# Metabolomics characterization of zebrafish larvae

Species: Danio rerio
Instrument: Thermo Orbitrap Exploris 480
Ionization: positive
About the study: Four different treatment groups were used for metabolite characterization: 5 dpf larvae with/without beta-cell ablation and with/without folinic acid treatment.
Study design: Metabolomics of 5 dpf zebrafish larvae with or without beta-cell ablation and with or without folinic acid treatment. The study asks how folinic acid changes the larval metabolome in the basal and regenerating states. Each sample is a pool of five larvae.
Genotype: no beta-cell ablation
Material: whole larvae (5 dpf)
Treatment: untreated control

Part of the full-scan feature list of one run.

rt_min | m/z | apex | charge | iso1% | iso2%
3.57 | 591.325 | 9.0e4 | - | - | -
3.58 | 82.053 | 5.2e5 | - | - | -
3.58 | 91.838 | 8.9e4 | - | - | -
3.58 | 383.400 | 8.7e4 | - | - | -
3.60 | 450.303 | 1.0e5 | - | - | -
3.61 | 267.157 | 9.5e4 | - | - | -
3.62 | 545.343 | 2.0e5 | - | - | -
3.62 | 343.296 | 1.8e5 | - | - | -
3.62 | 522.375 | 1.3e5 | - | - | -
3.62 | 121.076 | 9.6e4 | - | - | -
3.64 | 79.021 | 5.4e5 | - | - | -
3.64 | 406.389 | 1.2e5 | - | - | -
3.65 | 675.676 | 5.5e5 | 1 | 47 | 13
3.65 | 590.382 | 2.2e5 | 1 | 30 | -
3.65 | 188.103 | 1.9e5 | - | - | -
3.65 | 224.104 | 1.2e5 | - | - | -
3.65 | 421.799 | 1.2e5 | 2 | 58 | -
3.65 | 364.100 | 1.0e5 | - | - | -
3.65 | 412.793 | 9.3e4 | - | - | -
3.65 | 850.595 | 8.4e4 | 1 | 56 | -
3.65 | 345.336 | 8.0e4 | - | - | -
3.66 | 546.355 | 3.8e5 | 1 | 33 | -
3.66 | 784.491 | 3.4e5 | 1 | 58 | -
3.66 | 534.356 | 1.2e5 | - | - | -
3.66 | 94.840 | 9.5e4 | - | - | -
3.66 | 186.058 | 9.4e4 | - | - | -
3.66 | 236.092 | 8.9e4 | - | - | -
3.66 | 650.397 | 8.8e4 | - | - | -
3.67 | 548.371 | 6.9e5 | 1 | 35 | -
3.67 | 190.097 | 6.6e5 | - | - | -
3.67 | 79.021 | 5.4e5 | - | - | -
3.67 | 536.371 | 4.3e5 | - | - | -
3.67 | 184.073 | 2.8e5 | - | - | -
3.67 | 182.081 | 2.0e5 | - | - | -
3.67 | 408.791 | 1.5e5 | 2 | 54 | -
3.67 | 222.112 | 1.4e5 | - | - | -
3.67 | 824.578 | 1.3e5 | - | - | -
3.67 | 91.838 | 1.2e5 | - | - | -
3.67 | 87.625 | 1.2e5 | - | - | -
3.67 | 434.807 | 1.0e5 | 2 | 69 | -
